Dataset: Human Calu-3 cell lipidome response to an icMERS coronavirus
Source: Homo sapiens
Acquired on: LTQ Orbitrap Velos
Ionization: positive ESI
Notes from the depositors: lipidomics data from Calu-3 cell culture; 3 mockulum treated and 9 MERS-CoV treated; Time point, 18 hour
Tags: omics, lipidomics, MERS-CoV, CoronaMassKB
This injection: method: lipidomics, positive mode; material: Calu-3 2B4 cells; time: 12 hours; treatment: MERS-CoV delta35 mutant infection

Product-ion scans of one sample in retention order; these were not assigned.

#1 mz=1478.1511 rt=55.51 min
strong (>30%): 718.5952 760.5909
medium (5-30%): 717.8878 732.6364 734.5669 744.6063 761.6641 774.6015 943.6528 1419.0029
weak (<5%): 716.6682 742.5627 743.5903 758.6595 901.6588

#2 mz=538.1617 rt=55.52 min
strong (>30%): 149.0448 281.0511 282.0513 283.0483 299.0615 301.0591 417.0349
medium (5-30%): 147.0655 150.0436 151.0415 167.0554 221.0844 222.0845 223.0665 225.0591 300.0621 326.9650 328.9630 341.0173 342.0172 343.0150 344.9763 345.9766 346.9740 359.0277 361.0259 415.0370 416.0363

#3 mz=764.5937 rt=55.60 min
strong (>30%): 184.0731 185.0767 186.0775
medium (5-30%): 187.0809
weak (<5%): 124.9997

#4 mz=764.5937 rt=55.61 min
strong (>30%): 183.9694 184.9597 185.9643
medium (5-30%): 186.9703 705.5237

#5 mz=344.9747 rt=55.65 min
strong (>30%): 249.2283 261.1656 301.2925 327.7415
medium (5-30%): 95.0932

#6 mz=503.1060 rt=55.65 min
strong (>30%): 147.0655 149.0447 281.0509 299.0615 326.9656 344.9763 415.0366
medium (5-30%): 167.0553 221.0841 239.0949 341.0173 359.0283
weak (<5%): 399.0057

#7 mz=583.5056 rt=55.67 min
strong (>30%): 279.2575 565.5568
medium (5-30%): 203.1927 267.2402 269.3180 277.2786 285.2011 287.2243 491.5704 509.6183
weak (<5%): 131.0358 135.0565 157.0658 159.1014 185.2024 189.1109 201.1564 219.1949 241.2108 245.1822 271.2327 297.2126 305.3411 345.3436 381.3718 527.5093 529.5704 547.6894

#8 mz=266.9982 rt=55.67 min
strong (>30%): 224.9788

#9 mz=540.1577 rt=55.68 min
strong (>30%): 149.0447 151.0414 281.0507 282.0511 283.0482 284.0484 285.0453 301.0587 419.0321
medium (5-30%): 147.0655 149.0620 150.0440 223.0791 225.0599 299.0611 300.0606 302.0591 303.0558 328.9630 330.9602 343.0146 345.0121 346.9733 348.9713 361.0256 363.0240 417.0341 418.0342

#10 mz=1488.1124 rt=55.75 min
strong (>30%): 744.5563
medium (5-30%): 718.7268 728.7131 742.4595 756.7599 758.7102 774.8118 782.8579 884.7321 954.1338
weak (<5%): 719.9689 720.7239 725.5468 727.6168 732.6106 745.6011 770.7679 829.6553 833.9839 861.4464 927.8060 943.9789 1426.8313 1428.3651

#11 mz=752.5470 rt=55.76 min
strong (>30%): 387.2876 388.2922 389.2958
medium (5-30%): 133.9926 146.9810 188.8109 208.7582 225.8989 231.9709 248.9785 281.1057 335.4044 361.2705 362.2770 363.2802 364.2609 365.2664 366.2712 381.2504 391.2768 392.2839 492.4945 547.6768 653.9012 655.5623 693.4850 698.3754 734.5375

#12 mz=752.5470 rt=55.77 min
strong (>30%): 364.2430 365.2566 366.2496 388.2939 389.2885 390.2914 391.2772 734.5380
medium (5-30%): 361.2550 362.2845 363.3125 387.2729 392.2856 611.5306
weak (<5%): 266.2145 267.2669 572.6557 693.5712

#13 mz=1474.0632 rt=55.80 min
strong (>30%): 706.5928 714.6256 744.7260 750.5168 768.7797
medium (5-30%): 364.3392 387.3032 390.4205 599.5952 682.6126 716.7809 720.5313 724.5953 730.8243 756.8531 767.8488 770.6241 774.7741 782.6492 915.7743 927.1995 952.8621 1219.1489 1462.9691

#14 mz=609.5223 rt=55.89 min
strong (>30%): 279.2170 591.5627
medium (5-30%): 269.2440 285.2548 287.2674 305.2286 311.2440 355.1121 517.5315 535.4541 573.4755
weak (<5%): 134.9928 145.0931 159.1418 161.1120 171.0976 173.0989 183.0508 185.1117 199.1429 203.0544 211.1110 213.1274 261.2690 277.3167 313.2086 451.3987 592.6890

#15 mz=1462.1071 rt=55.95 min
strong (>30%): 884.6980 885.7101
medium (5-30%): 308.0987

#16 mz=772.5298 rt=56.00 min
strong (>30%): 184.0732
medium (5-30%): 164.0082 185.0767 631.5058 729.4822 772.5211
weak (<5%): 120.9660 186.0774 463.2222 489.2368 609.5236

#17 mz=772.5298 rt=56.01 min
strong (>30%): 183.9649 729.5143
medium (5-30%): 184.9789 386.2411 631.5410 649.6008
weak (<5%): 412.2274 507.2740

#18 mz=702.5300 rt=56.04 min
strong (>30%): 364.2736 365.2735 366.2709 684.5563
medium (5-30%): 337.2853 338.2706 339.2840 561.5590
weak (<5%): 363.2801 391.2737

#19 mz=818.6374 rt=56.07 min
strong (>30%): 183.9692 760.7104
medium (5-30%): 552.4335 619.7089 633.7006 677.5806 759.6060
weak (<5%): 255.1898 504.4270 506.5121 632.6636 635.5942 720.8330 758.5850 800.8059

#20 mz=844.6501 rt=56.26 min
strong (>30%): 659.7401 785.6479 786.6601
medium (5-30%): 183.9784 661.7158 703.6798 784.5946 826.8027
weak (<5%): 556.4938 589.7465 633.7725 746.5356 783.5670 794.3491

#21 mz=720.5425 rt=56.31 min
strong (>30%): 184.0731
medium (5-30%): 185.0766 186.0774 579.5251
weak (<5%): 578.5205

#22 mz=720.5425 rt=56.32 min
strong (>30%): 579.6096
medium (5-30%): 184.0262 577.6891 578.6830

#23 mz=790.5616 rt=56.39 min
strong (>30%): 605.6474
medium (5-30%): 184.0026 185.0090 185.9960 731.6852

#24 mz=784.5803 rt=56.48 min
strong (>30%): 724.5979 725.5494
medium (5-30%): 183.9891 600.6571 601.5759 723.8094 741.5463
weak (<5%): 599.5706

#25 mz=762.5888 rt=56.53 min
strong (>30%): 184.0007
medium (5-30%): 184.9881 186.0002 378.3026 385.2991
weak (<5%): 744.6555

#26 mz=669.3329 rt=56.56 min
strong (>30%): 295.2693 340.0213 652.2793
medium (5-30%): 277.2442
weak (<5%): 650.0610 651.0339

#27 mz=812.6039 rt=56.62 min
strong (>30%): 183.9839
medium (5-30%): 184.9464 752.6065
weak (<5%): 185.9297 753.6286

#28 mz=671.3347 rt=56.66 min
strong (>30%): 295.2284 654.2814
medium (5-30%): 277.2966 297.3018 341.9711 652.9089
weak (<5%): 340.1050 341.0871 349.1165

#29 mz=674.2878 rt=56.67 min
strong (>30%): 311.2583 674.2891
medium (5-30%): 167.0267 194.7999 225.9967 235.1201 241.0924 291.9862 334.2200 364.2599 408.9925 416.2444 493.8589
weak (<5%): 203.7956

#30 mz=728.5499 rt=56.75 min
strong (>30%): 363.2893 364.2919 365.2944
medium (5-30%): 366.2661
weak (<5%): 95.0853 109.1010 266.2839 267.2868 337.2734 338.2769 339.2812 587.5385

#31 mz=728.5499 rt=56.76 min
strong (>30%): 364.2928 365.2555 366.2235
medium (5-30%): 363.3169 587.5659 710.5936
weak (<5%): 267.2025 390.2894 391.2719 392.3305 669.5132

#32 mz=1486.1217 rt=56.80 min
strong (>30%): 577.6617 627.6478 718.7018 743.0495 768.4700
medium (5-30%): 341.2986 603.8273 692.7139 721.7339 741.6379 744.6052 766.5883 770.8660 835.6439 951.7468 1204.1815 1216.9520 1229.9717 1443.9828
weak (<5%): 599.9039 803.9513 810.7885 1426.1123

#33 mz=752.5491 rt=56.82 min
strong (>30%): 364.2961 365.3022 392.3525 393.3331 394.3186 611.6149 734.6290
medium (5-30%): 359.3110 360.2981 361.3149 363.3237 366.2947 387.3285 388.3439 389.3636 390.3304 391.3598 733.7462
weak (<5%): 693.5886

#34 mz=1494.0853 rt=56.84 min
strong (>30%): 734.6631 735.6581 760.6653 761.6420
medium (5-30%): 627.6433 628.7075 732.6731 733.7031 744.9044 748.7307 749.7582 751.6400 762.7388 768.6492 769.5613 774.7510 775.7620 845.8020 943.9666 944.7874 1436.1841
weak (<5%): 707.6137 746.7306 747.7406 763.6443 917.9128 991.0112 1435.3538

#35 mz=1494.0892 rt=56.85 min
strong (>30%): 732.6813 733.6321 734.5807 760.6237 761.6500
medium (5-30%): 706.6044 746.8238 748.6722 762.6831 774.7170 775.7648 943.7404 944.7150 1434.0592 1435.0848
weak (<5%): 707.6666 747.8413 776.7380 786.6971 787.7446 788.7563 845.7456 917.0234 917.9093 945.7012

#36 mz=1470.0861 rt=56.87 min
strong (>30%): 603.6804 726.6858 744.7505
medium (5-30%): 363.3045 578.6415 708.6587 725.4880 735.7770 748.5339 763.9373 769.7244 782.7908 858.8745 967.1605 1185.8838 1396.0618 1408.9750
weak (<5%): 809.0286

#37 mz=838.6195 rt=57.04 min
strong (>30%): 183.9244
medium (5-30%): 184.9391 186.0378 653.5736

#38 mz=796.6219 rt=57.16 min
strong (>30%): 183.9992 655.6235
medium (5-30%): 653.6566 654.6866 737.5615
weak (<5%): 185.0014 613.5508

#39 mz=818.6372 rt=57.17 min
strong (>30%): 184.0730
medium (5-30%): 146.9815 613.5541 635.5361 677.5387 759.5268
weak (<5%): 120.9658 124.9994 164.0081 655.5566

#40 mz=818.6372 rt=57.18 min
strong (>30%): 633.6846 759.6332
medium (5-30%): 183.9897 677.6605 760.6674 775.6381
weak (<5%): 619.7375 635.7542 676.8738 695.7324 758.8104 774.7671

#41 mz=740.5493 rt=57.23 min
strong (>30%): 378.2961 379.2642 380.2667 681.5253
medium (5-30%): 361.2616 362.2715 363.2836 599.5197 697.5163 722.5599
weak (<5%): 585.5487

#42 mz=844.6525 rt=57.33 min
strong (>30%): 659.6191
medium (5-30%): 703.6886 785.6580 786.6965
weak (<5%): 183.9789 826.7678

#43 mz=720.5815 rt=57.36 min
strong (>30%): 184.0051
medium (5-30%): 184.9651 479.3882
weak (<5%): 185.9691 478.3687 480.3732

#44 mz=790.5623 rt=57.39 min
strong (>30%): 605.6745
medium (5-30%): 184.0265 404.3685 649.6453 731.6128 747.6168
weak (<5%): 185.0123 186.0428 387.3449 591.6806

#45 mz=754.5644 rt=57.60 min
strong (>30%): 364.3526 365.3264 366.2976 390.3670 391.3526 736.6708
medium (5-30%): 389.3741 613.6582 695.6105 711.5505 735.7250
weak (<5%): 266.3201 267.3160 392.3351

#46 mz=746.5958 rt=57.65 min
strong (>30%): 184.0285
medium (5-30%): 185.0197 186.0138 505.4005
weak (<5%): 504.4426 506.4285

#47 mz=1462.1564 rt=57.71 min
strong (>30%): 718.6714 744.6858
medium (5-30%): 732.6886 758.7288 901.7463 927.7125 1403.1602

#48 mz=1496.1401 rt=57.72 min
strong (>30%): 720.6904 721.6891 722.7664 723.7111 760.7622 774.7694 775.7570 776.7593 1124.2268 1124.8458
medium (5-30%): 729.7072 734.8675 735.8534 736.8105 750.8058 761.7187 777.8647 779.9070 788.8707 789.7096 790.6488 791.8057 902.7788 958.7482 959.6132 1110.0426 1125.9080 1138.8119

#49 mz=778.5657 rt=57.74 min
strong (>30%): 386.3638 390.3588 392.3811 393.3654 394.3620 760.6823
medium (5-30%): 184.0401 185.0421 186.0452 385.3524 387.3510 389.3712 637.6531 759.7431
weak (<5%): 295.3593 719.6229 734.6861

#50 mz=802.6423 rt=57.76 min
strong (>30%): 183.9734
medium (5-30%): 184.9822 418.3625 758.5949
weak (<5%): 185.9295 385.2943 759.6482 784.6577 802.6441

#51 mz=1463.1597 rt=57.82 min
strong (>30%): 720.6890 744.6746
medium (5-30%): 718.6613 719.7126 734.6979 745.6790 746.6830 758.6997 927.7313 1405.2037
weak (<5%): 733.6880 759.7136 903.7634
